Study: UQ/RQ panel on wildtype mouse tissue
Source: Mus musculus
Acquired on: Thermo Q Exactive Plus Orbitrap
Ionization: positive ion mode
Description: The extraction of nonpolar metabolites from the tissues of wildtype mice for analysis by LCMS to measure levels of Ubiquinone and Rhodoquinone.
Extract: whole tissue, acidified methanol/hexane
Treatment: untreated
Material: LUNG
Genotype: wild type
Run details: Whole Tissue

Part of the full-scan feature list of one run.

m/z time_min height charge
839.650 9.14 3.5e4 -
616.626 9.14 3.0e4 -
890.649 9.14 3.0e4 -
796.543 9.14 2.8e4 -
755.566 9.14 2.4e4 -
751.504 9.14 2.4e4 -
849.578 9.14 2.3e4 -
841.687 9.14 6.2e4 -
899.723 9.14 5.8e4 -
949.666 9.14 5.3e4 -
799.571 9.14 5.3e4 -
665.456 9.14 5.2e4 1
731.539 9.14 4.5e4 -
840.680 9.14 4.2e4 -
953.718 9.14 4.1e4 -
811.587 9.14 3.8e4 -
839.663 9.14 3.7e4 -
829.626 9.14 3.4e4 -
942.719 9.14 3.4e4 -
743.433 9.14 3.3e4 -
786.603 9.14 3.1e4 -
916.687 9.14 3.1e4 -
825.584 9.14 2.9e4 -
965.695 9.14 2.7e4 -
961.717 9.14 2.6e4 -
957.716 9.14 2.5e4 -
963.730 9.14 2.5e4 -
809.542 9.14 2.4e4 -
821.595 9.14 2.4e4 -
796.634 9.14 2.3e4 -
805.567 9.14 2.3e4 -
970.722 9.14 2.3e4 -
639.335 9.14 4.2e4 -
645.451 9.14 2.5e4 -
995.682 9.14 2.4e4 -
877.595 9.14 2.3e4 -
916.702 9.16 2.9e4 -
797.563 9.16 2.6e4 -
942.730 9.16 2.5e4 -
621.430 9.16 4.6e4 -
849.593 9.16 2.4e4 -
783.579 9.16 2.7e4 -
774.564 9.16 2.6e4 -
615.591 9.17 5.9e4 -
924.776 9.17 5.4e4 -
813.615 9.17 4.6e4 -
750.533 9.17 2.5e4 -
648.475 9.18 2.4e4 -
785.580 9.18 4.1e4 -
880.592 9.18 3.7e4 -
946.734 9.18 3.0e4 -
930.700 9.18 2.8e4 -
751.499 9.18 2.6e4 -
774.576 9.18 2.3e4 -
752.512 9.18 5.0e4 -
872.731 9.18 3.3e4 -
833.560 9.18 2.9e4 -
993.675 9.18 2.5e4 -
957.701 9.18 2.4e4 -
665.458 9.18 5.4e4 1
950.665 9.18 3.6e4 -
679.464 9.18 3.3e4 -
942.713 9.18 3.0e4 -
961.725 9.18 2.8e4 1
734.571 9.18 2.4e4 -
972.753 9.18 2.4e4 -
809.558 9.18 2.3e4 -
833.570 9.18 2.3e4 -
774.434 9.19 6.2e4 -
709.509 9.19 5.4e4 -
899.720 9.19 4.5e4 -
900.666 9.19 2.7e4 -
968.657 9.19 2.3e4 -
953.716 9.19 3.2e4 -
827.607 9.19 2.6e4 -
796.624 9.19 2.5e4 -
851.576 9.19 2.5e4 1
811.579 9.19 2.8e4 -
621.439 9.19 4.9e4 -
899.709 9.20 4.7e4 -
766.523 9.20 2.8e4 -
671.469 9.20 2.7e4 -
995.674 9.20 2.4e4 -
731.534 9.20 4.0e4 -
807.559 9.20 3.6e4 -
679.474 9.20 3.0e4 -
954.731 9.20 2.4e4 -
647.461 9.21 4.2e4 -
947.750 9.21 3.2e4 -
600.470 9.21 2.3e4 -
916.703 9.21 3.6e4 -
707.473 9.21 2.7e4 -
723.504 9.21 2.6e4 -
761.584 9.21 2.5e4 -
963.726 9.21 2.5e4 -
638.611 9.22 2.3e4 -
954.746 9.22 2.3e4 -
750.522 9.22 2.3e4 -
872.744 9.22 3.6e4 -
916.692 9.22 3.1e4 -
899.713 9.23 5.1e4 -
953.720 9.23 4.6e4 -
621.437 9.23 4.4e4 -
731.544 9.23 4.4e4 -
942.725 9.23 3.4e4 -
675.502 9.23 3.3e4 -
890.647 9.23 2.9e4 -
965.707 9.23 2.8e4 -
888.742 9.23 2.8e4 -
702.533 9.23 2.3e4 -
813.628 9.23 3.2e4 -
853.589 9.23 2.3e4 -
774.434 9.24 6.2e4 -
621.423 9.25 5.0e4 -
635.419 9.25 2.7e4 1
810.556 9.25 2.3e4 -
621.439 9.25 5.0e4 -
924.778 9.25 4.8e4 -
639.336 9.25 4.6e4 -
953.713 9.25 4.1e4 -
827.607 9.25 2.9e4 -
930.704 9.25 2.8e4 -
900.677 9.25 2.6e4 -
957.714 9.25 2.5e4 -
707.476 9.25 2.3e4 -
615.590 9.26 6.3e4 -
701.398 9.26 3.6e4 -
618.619 9.26 2.4e4 -
809.560 9.26 2.3e4 -
963.720 9.26 2.6e4 -
677.473 9.26 3.3e4 -
842.694 9.27 3.7e4 -
901.698 9.27 3.7e4 -
856.652 9.27 3.3e4 -
830.643 9.27 2.3e4 -
621.430 9.27 4.6e4 -
785.584 9.27 3.4e4 -
833.558 9.27 2.7e4 -
959.717 9.27 2.5e4 -
845.622 9.28 3.6e4 -
817.589 9.28 2.9e4 -
971.747 9.28 2.4e4 -
701.406 9.28 3.7e4 -
957.700 9.28 2.3e4 -
924.745 9.28 5.0e4 -
969.724 9.29 2.8e4 1
733.555 9.29 2.4e4 -
786.608 9.29 2.3e4 -
757.591 9.29 3.1e4 -
967.671 9.29 3.2e4 -
648.460 9.29 2.5e4 -
796.658 9.29 2.5e4 -
888.764 9.29 2.3e4 -
925.717 9.29 6.1e4 -
743.435 9.29 2.7e4 -
702.539 9.29 2.5e4 -
783.568 9.30 2.5e4 -
899.723 9.31 5.4e4 -
679.465 9.31 3.4e4 -
743.417 9.31 2.9e4 -
785.578 9.31 3.8e4 -
947.741 9.31 3.7e4 -
872.749 9.31 3.3e4 -
829.624 9.31 2.9e4 -
837.576 9.31 3.8e4 -
955.737 9.31 2.8e4 -
707.476 9.31 2.5e4 -
647.473 9.32 4.5e4 -
926.703 9.32 4.1e4 -
814.655 9.32 3.9e4 -
817.615 9.32 3.8e4 -
788.599 9.32 2.8e4 -
681.495 9.32 2.3e4 -
783.574 9.32 3.2e4 -
677.478 9.32 3.2e4 -
723.509 9.32 2.7e4 -
941.726 9.32 6.0e4 -
621.435 9.32 5.6e4 -
693.461 9.32 4.0e4 -
775.430 9.32 3.3e4 -
635.415 9.32 3.3e4 -
862.626 9.32 2.9e4 -
825.579 9.32 2.6e4 -
755.566 9.32 2.6e4 -
796.543 9.32 2.4e4 -
839.648 9.32 3.9e4 -
916.697 9.32 3.6e4 -
793.551 9.32 3.5e4 -
944.719 9.32 3.5e4 -
829.628 9.32 2.9e4 -
821.606 9.32 2.5e4 -
602.602 9.32 2.3e4 -
811.583 9.33 3.3e4 -
827.601 9.33 3.1e4 -
961.712 9.33 3.1e4 -
901.684 9.33 3.0e4 -
786.594 9.33 2.7e4 -
930.714 9.33 2.5e4 -
796.636 9.33 2.4e4 -
872.737 9.33 3.8e4 -
